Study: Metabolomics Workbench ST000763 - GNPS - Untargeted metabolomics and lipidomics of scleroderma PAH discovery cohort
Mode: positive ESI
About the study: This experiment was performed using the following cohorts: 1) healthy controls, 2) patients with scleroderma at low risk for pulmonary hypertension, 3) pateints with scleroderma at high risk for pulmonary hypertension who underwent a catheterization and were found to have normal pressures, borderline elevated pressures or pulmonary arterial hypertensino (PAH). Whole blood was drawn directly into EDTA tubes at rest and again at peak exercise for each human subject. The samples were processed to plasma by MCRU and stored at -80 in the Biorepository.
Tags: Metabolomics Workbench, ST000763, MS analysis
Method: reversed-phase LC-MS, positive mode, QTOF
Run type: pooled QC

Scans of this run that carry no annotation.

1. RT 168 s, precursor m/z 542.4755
542.473 100
525.454 32
510.457 6
507.452 22
507.422 11
507.345 10
495.306 6
489.436 53
482.176 15
481.360 8
479.456 27
471.418 24
461.446 19
443.294 7
405.382 7
317.182 6
281.248 14
263.243 13
217.180 18
199.171 32
163.152 8
100.112 11

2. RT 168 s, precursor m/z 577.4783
577.476 100
559.472 51
542.407 3
541.465 5
541.384 3
523.451 9
517.344 9
478.204 3
478.163 3
463.389 2
460.367 3
449.381 2
429.374 2
412.199 3
409.359 3
405.371 7
391.368 4
391.281 3
375.342 6
279.244 4
279.223 3
184.076 3

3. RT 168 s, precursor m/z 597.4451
597.445 100
580.507 3
579.492 8
579.419 2
562.494 5
562.469 1
561.485 3
544.474 2
544.379 1
544.362 3
537.333 1
404.360 14
403.362 4
319.225 1
317.270 2
299.255 1
281.246 6
263.234 2
245.226 1
138.063 1
137.060 3
100.114 3

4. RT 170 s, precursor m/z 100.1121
100.114 59
83.088 74
55.058 100
53.042 3

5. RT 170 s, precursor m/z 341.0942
341.096 100
324.170 3
296.285 2
282.146 5
245.225 2
236.977 2
229.039 4
228.102 4
214.955 3
175.013 2
165.074 8
152.064 10
115.049 1
95.087 1
77.042 1

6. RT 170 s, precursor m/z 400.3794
400.379 100
383.296 6
383.268 4
365.338 6
365.309 3
351.291 2
347.294 6
341.084 2
339.965 4
311.295 74
271.151 9
199.067 5
175.104 4
88.114 30
88.076 14
85.034 3
74.094 2

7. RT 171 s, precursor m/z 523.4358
523.432 100
506.449 10
506.431 67
505.420 89
505.344 16
505.335 10
488.416 41
487.420 35
470.402 20
469.399 22
463.301 33
452.405 9
424.253 9
403.206 9
399.329 6
197.128 4
189.163 4
185.073 12
184.070 6
104.113 6
100.115 4
88.111 5

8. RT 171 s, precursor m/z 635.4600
635.455 100
558.165 1
373.232 1
355.216 14
337.206 3
59.063 4

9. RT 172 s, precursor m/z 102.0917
102.093 83
74.099 6
60.084 13
60.048 100
58.069 9

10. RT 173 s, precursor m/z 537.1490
537.144 6
445.115 8
371.101 100
355.067 64
297.077 4
282.054 6
281.051 12
266.997 38
265.020 8
223.067 4
223.060 11
222.088 4
207.025 7
148.066 3
147.065 7

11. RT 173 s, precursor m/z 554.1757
554.173 28
537.150 10
519.137 6
371.102 100
355.069 71
341.017 3
297.082 6
281.050 23
266.999 22
223.063 29
207.031 11

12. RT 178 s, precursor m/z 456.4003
439.329 14
439.248 20
421.361 100
407.345 13
403.355 10
403.337 33
379.329 25
344.952 30
336.234 18
295.200 11
282.040 16
157.134 12
127.087 4
116.147 7
100.114 37
88.110 9
88.077 15
59.063 22
55.059 5

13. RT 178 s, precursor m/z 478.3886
478.386 100
460.377 16
415.360 5
333.183 2
149.023 5
100.114 20
88.114 66
88.078 32
59.060 7

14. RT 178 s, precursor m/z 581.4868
581.486 100
563.504 5
545.497 4
545.475 2
537.401 1
528.488 4
527.495 4
521.335 2
487.351 2
477.278 3
295.108 2
163.109 1
100.118 1
59.063 9

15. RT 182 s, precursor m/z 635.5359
635.533 100
617.461 2
617.198 1
599.371 1
575.356 1
539.326 1
355.215 25
337.202 2
185.073 1
184.072 2
100.114 1
59.063 12

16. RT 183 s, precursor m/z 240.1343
240.134 100
224.112 3
223.157 8
223.126 2
198.124 2
198.091 9
195.124 4
181.097 3
180.980 5
164.077 5
156.078 3
127.087 51
127.049 6
114.029 3
89.059 5
88.114 2
85.042 24
84.088 2

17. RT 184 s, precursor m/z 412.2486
412.248 100
395.354 5
395.292 10
377.345 4
352.315 3
325.287 5
275.259 64
107.072 8
100.112 89
89.062 4
83.087 8
55.056 3

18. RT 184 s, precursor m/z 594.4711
594.478 58
577.478 57
559.469 100
541.457 14
523.448 9
477.389 7
463.372 3
435.350 4
405.373 7
391.354 6
325.307 6
279.232 5
100.113 8

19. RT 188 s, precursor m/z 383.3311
383.329 40
324.229 5
323.225 100

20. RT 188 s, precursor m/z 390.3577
390.358 100
355.288 43
349.062 24
330.246 52
329.245 7
323.272 7
309.256 4
307.134 2
291.134 6
165.094 2
100.113 4
88.116 5

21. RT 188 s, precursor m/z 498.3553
498.354 93
481.384 8
463.373 13
463.337 10
463.126 8
445.403 22
445.340 14
435.287 49
399.250 71
397.251 6
374.182 4
372.994 4
372.967 40
344.949 3
338.209 12
327.292 100
299.166 11
293.280 6
293.241 3
184.081 8
100.114 14

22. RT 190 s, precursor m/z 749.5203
749.519 100
689.500 97
629.477 20
615.460 21
465.249 28
437.261 5
405.231 5
391.213 6
367.277 5

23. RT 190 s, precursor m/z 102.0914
102.094 91
74.097 5
60.084 14
60.048 100
58.069 9

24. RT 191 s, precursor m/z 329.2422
329.242 100
312.305 2
312.295 1
312.154 2
311.314 5
269.185 2
253.014 2
252.995 9
251.002 10
176.990 7
174.994 11
151.146 1
101.112 1
98.986 28
84.093 2
71.094 2
62.064 2

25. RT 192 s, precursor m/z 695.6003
695.598 59
657.434 3
635.453 12
635.434 8
580.536 33
351.307 100
350.304 8

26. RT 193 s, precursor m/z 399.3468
381.324 8
381.306 36
338.965 44
312.187 4
299.256 7
299.164 100
281.245 10
263.244 13
199.091 15
199.072 77
129.052 5
101.096 24
100.112 12
98.983 8
88.114 8
59.064 17
57.074 14

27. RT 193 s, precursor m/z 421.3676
421.362 100
339.205 7
314.012 7
300.988 5
256.992 7
185.081 3
169.025 59
113.002 13
71.088 3
59.064 2

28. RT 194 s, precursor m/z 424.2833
424.282 100
407.339 20
406.332 4
389.337 7
383.242 14
364.243 6
341.241 5
325.285 51
323.223 94
266.153 7
239.146 13
237.147 42
222.123 3
208.183 10
208.169 10
195.117 3
180.178 3
133.086 6
121.101 3
100.109 7
89.058 3

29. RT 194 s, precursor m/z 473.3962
473.396 100
286.259 3
244.194 3
88.114 60
88.077 50

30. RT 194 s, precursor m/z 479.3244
479.328 100
461.382 56
443.378 4
443.354 9
415.377 3
309.206 9
197.091 3
176.101 4
164.069 3
155.141 3
140.067 10
89.119 2
88.113 25
88.077 6
59.063 22

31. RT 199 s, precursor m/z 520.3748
520.370 100
503.403 12
503.349 2
503.311 7
467.390 4
467.374 3
462.283 1
434.332 2
433.348 3
425.325 2
184.072 6
100.113 39
83.087 2

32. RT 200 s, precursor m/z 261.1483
244.117 15
219.121 30
201.066 15
201.020 3
200.021 10
178.064 6
160.042 3
160.031 12
160.005 18
159.031 36
159.000 36
141.038 11
141.010 17
140.007 35
99.980 52
98.978 100
96.957 7
54.994 5

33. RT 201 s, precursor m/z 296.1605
296.158 100
279.210 11
279.187 22
279.161 71
254.192 11
254.159 16
251.920 11
237.123 12
212.116 29
205.085 35
197.127 9
195.140 13
195.118 28
184.020 9
170.093 12
170.064 12
166.009 48
149.024 84
147.995 11
127.088 10
100.114 31
84.085 12

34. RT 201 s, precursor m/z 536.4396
536.445 100
519.437 3
519.111 4
478.393 53
460.382 29
449.362 6
442.392 2
442.363 2
439.361 2
437.375 2
437.360 2
437.236 2
419.351 55
153.055 6
100.111 5
59.062 4

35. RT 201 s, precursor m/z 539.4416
539.438 100
452.252 3
282.063 4
100.110 4
59.062 18

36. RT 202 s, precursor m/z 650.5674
650.568 100
633.520 2
632.451 2
590.414 4
590.383 1
588.288 1
568.380 1
563.409 1
551.442 1
533.457 1
532.470 1
519.345 1
415.354 1
370.196 5
279.232 4
184.073 8
177.064 1
100.113 19

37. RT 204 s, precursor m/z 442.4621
425.359 27
425.302 14
407.392 25
407.333 14
407.256 16
407.236 7
384.316 10
382.255 36
375.326 7
365.339 7
327.282 19
323.240 6
155.008 14
125.135 4
102.133 14
102.125 9
100.113 100
88.113 24

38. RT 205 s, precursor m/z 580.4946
562.489 50
562.462 11
545.504 25
545.480 7
544.481 4
527.449 14
526.489 11
449.370 13
445.358 7
100.114 100
88.111 13
88.073 9
83.086 8
55.060 12

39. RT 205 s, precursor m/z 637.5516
637.547 100
628.943 5
620.507 3
619.431 3
601.408 11
581.240 1
577.485 1
577.412 1
577.387 1
577.345 3
496.410 1
185.076 1
184.069 5
177.115 1
165.088 2
100.110 2
60.065 1
59.063 13

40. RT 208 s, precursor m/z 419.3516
419.353 100
401.362 3
401.330 11
384.310 3
293.177 3
233.221 1
183.118 1
153.052 9
149.022 17
133.101 1
127.150 3
125.070 1
125.059 5
93.070 1
85.103 2
71.085 3
59.058 2

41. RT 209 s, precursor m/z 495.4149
495.419 73
477.373 21
418.378 17
413.271 100
301.134 5
59.062 18

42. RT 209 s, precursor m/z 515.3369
515.336 100
480.392 1
480.369 5
480.191 1
471.347 25
455.306 8
455.145 2
453.337 14
418.368 2
354.344 3
353.330 1
336.334 4
335.329 2
318.330 1
231.091 2
125.104 1

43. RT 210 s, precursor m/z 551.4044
551.407 100
549.641 4
534.470 16
534.442 14
533.452 33
516.461 5
515.442 14
515.420 13
498.451 8
497.439 13
487.471 4
487.449 4
475.343 5
474.336 4
473.440 5
464.381 8
431.254 6
265.227 4
265.216 3
109.099 4
88.113 5
59.063 23

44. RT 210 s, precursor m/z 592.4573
592.458 100
575.471 7
575.455 2
574.486 1
557.454 10
551.378 1
539.444 4
534.374 1
534.350 1
532.354 1
521.428 1
491.326 1
475.395 1
459.349 1
425.326 1
403.356 2
279.233 4
277.216 2
209.155 1
184.074 1
100.113 21
83.088 2

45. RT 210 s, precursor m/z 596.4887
596.492 100
579.497 32
561.486 69
543.474 48
533.452 3
525.466 11
515.488 4
431.401 2
389.381 3
279.232 3
100.113 13

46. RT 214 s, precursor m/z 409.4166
409.412 17
392.286 100
391.355 7
391.281 5
349.246 3
310.310 4
280.163 12
279.158 8
262.151 6
168.035 11
167.034 14
150.026 45
149.023 92
100.113 34
71.089 4

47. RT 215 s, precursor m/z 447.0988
447.103 50
429.359 68
429.085 100
402.961 12
387.161 18
386.873 23
386.837 12
364.200 6
348.333 17
342.894 11
341.012 67
340.918 22
326.977 5
280.965 58
236.968 67
223.060 22
222.888 4
194.921 8
137.133 10
100.109 6
59.058 16

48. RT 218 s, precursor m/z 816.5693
816.573 100
813.951 1
798.560 17
490.386 1
185.078 1
184.073 12

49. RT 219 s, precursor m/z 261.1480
201.060 18
200.063 16
160.031 7
160.018 5
160.006 7
159.029 28
158.996 14
141.039 7
141.003 15
139.999 19
100.013 7
99.977 21
98.977 100
59.061 4

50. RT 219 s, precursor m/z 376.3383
359.356 4
359.318 62
359.289 4
359.273 4
341.305 100
315.996 13
285.271 9
267.272 15
256.957 4
141.167 3
123.113 7
100.115 6
97.103 3
88.114 4
83.086 3
81.068 5
71.087 9
57.073 7

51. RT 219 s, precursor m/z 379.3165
379.314 100
319.220 5
319.196 11
296.161 20
280.167 6
280.095 63
279.099 17
279.086 7
258.953 17
256.960 3
254.159 11
238.158 12
236.138 14
214.954 52
201.056 6
198.963 4
196.942 5
127.085 10
101.106 5
100.111 3
85.083 2
59.065 3

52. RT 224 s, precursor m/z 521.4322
521.428 100
504.309 9
503.410 5
463.394 5
461.323 12
459.248 4
422.226 11
417.344 5
400.351 5
351.178 1
184.072 3
104.103 2
100.113 1
88.115 4
84.075 2
59.063 21

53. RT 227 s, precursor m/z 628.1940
628.194 62
611.167 6
593.154 9
445.119 28
429.088 16
371.101 100
355.070 95
341.018 21
297.082 8
281.050 20
266.998 21
241.074 3
223.063 26
207.031 7

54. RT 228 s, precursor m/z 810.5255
810.523 100
766.351 2
751.454 19
750.284 1
748.219 1
627.459 10
184.071 7

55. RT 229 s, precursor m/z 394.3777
394.378 100
377.326 21
311.137 12
295.079 7
293.161 5
282.172 9
195.121 15
169.037 4
152.030 15
151.030 14
150.026 13
149.028 9
149.018 5
133.088 5
127.089 8
100.120 3
100.111 11
88.115 4
88.078 8
84.083 6
60.060 3
59.063 87

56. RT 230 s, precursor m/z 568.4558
568.455 100
551.470 17
551.401 6
533.454 38
533.439 11
515.442 11
515.409 2
505.441 2
497.426 3
487.449 14
448.352 4
327.281 8
279.231 8
235.202 4
161.085 5
100.114 11
88.113 6
83.087 2
74.098 23
59.059 2

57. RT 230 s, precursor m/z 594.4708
594.474 100
577.481 7
559.478 10
541.473 1
534.323 1
523.459 1
513.467 3
495.408 2
495.385 1
477.398 22
445.370 2
417.376 2
405.384 1
347.321 1
279.232 9
184.078 1
100.114 15
83.087 2

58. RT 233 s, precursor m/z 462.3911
462.387 100
445.369 18
445.122 21
444.388 17
444.364 6
429.096 4
429.070 6
427.361 21
420.352 5
418.338 18
403.358 35
399.374 3
341.018 17
209.126 3
177.097 4
167.074 3
165.093 9
163.071 3
151.083 3
149.061 4
137.061 3
100.114 7

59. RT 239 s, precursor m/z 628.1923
628.194 76
611.170 8
593.154 12
445.122 28
429.089 16
371.102 100
355.069 84
341.018 17
297.083 7
281.053 18
266.998 18
223.064 27
207.032 6

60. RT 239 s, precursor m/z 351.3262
333.307 16
315.296 16
309.183 94
309.164 63
268.105 58
267.154 58
250.081 28
197.133 81
196.156 100
183.058 24
155.077 22
127.085 55
88.110 8
85.043 33
84.082 57

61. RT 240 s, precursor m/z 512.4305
495.367 100
477.364 17
477.344 4
435.347 21
421.360 14
417.331 29
407.359 11
389.336 13
381.334 16
379.354 7
375.330 4
327.200 30
277.180 6
217.071 7
191.101 4
177.112 5
155.071 8
133.083 7
109.099 4
100.113 6
88.110 5
74.098 11

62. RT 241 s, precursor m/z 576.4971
576.496 87
559.468 100
541.463 10
523.450 5
447.347 4
279.232 49

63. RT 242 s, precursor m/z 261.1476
244.115 5
220.063 9
201.128 9
201.060 4
201.029 7
178.062 4
160.035 14
160.009 4
160.001 11
159.046 6
159.031 21
158.997 17
149.026 8
141.007 24
140.002 25
99.984 32
98.976 100
